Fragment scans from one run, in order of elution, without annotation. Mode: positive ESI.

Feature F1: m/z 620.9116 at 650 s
133.085  5; 144.077  6; 166.089  8; 177.109  9; 188.100  5; 210.116  5; 377.220  7; 620.911  100

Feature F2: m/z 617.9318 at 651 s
133.086  73; 144.077  100; 166.091  33; 177.113  73; 221.137  28; 333.187  35; 377.215  50; 421.244  22; 569.328  20; 614.345  20

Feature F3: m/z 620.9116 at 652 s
133.086  11; 144.076  7; 166.087  4; 177.110  7; 221.137  3; 333.187  4; 377.212  9; 421.235  3; 620.911  100

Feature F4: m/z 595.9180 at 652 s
124.080  34; 133.087  100; 144.077  52; 166.086  33; 177.112  72; 188.101  34; 221.142  39; 289.162  54; 333.189  54; 377.215  45

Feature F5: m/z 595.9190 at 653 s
133.086  88; 144.077  59; 155.098  29; 166.090  39; 177.112  100; 188.102  26; 221.139  47; 333.193  28; 377.216  20; 421.240  22

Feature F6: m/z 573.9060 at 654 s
133.086  66; 144.076  29; 166.089  39; 177.112  100; 188.102  41; 221.134  23; 421.238  32; 571.418  21

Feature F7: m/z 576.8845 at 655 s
133.084  8; 144.076  13; 166.087  8; 177.114  8; 333.189  4; 421.234  7; 575.301  4; 576.885  100

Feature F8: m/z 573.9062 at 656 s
133.086  100; 144.079  66; 166.089  33; 177.113  75; 333.182  24; 377.214  33; 421.242  31

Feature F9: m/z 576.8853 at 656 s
144.076  19; 177.117  16; 428.306  11; 576.883  100

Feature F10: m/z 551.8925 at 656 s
102.067  43; 133.086  81; 144.074  51; 166.091  62; 177.111  100; 188.101  37; 333.186  55; 377.212  54; 421.241  37; 471.322  37

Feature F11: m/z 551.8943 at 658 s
133.085  100; 144.077  83; 161.120  28; 166.091  38; 177.111  51; 221.142  35; 243.121  22; 289.161  25; 333.187  35; 543.372  27

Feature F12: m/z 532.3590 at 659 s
133.086  7; 144.076  9; 166.090  8; 177.110  7; 221.137  7; 333.186  6; 377.213  4; 421.245  5; 501.344  5; 532.359  100

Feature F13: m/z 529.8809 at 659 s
133.086  90; 144.076  47; 166.088  41; 177.112  100; 188.101  35; 333.189  30; 377.215  34; 421.243  30; 463.253  28; 525.290  28

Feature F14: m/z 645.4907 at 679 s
645.489  100

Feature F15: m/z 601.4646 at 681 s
601.345  1; 601.465  100

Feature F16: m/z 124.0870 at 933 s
100.076  2; 103.955  2; 107.966  3; 109.076  2; 110.072  2; 114.087  1; 115.963  1; 124.087  100

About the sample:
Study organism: Homo sapiens
MS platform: maXis
Preparation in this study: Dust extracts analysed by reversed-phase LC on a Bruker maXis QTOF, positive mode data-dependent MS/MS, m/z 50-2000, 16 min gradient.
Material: child mattress dust
Health: asthma
Project: Mattress Dust
MassIVE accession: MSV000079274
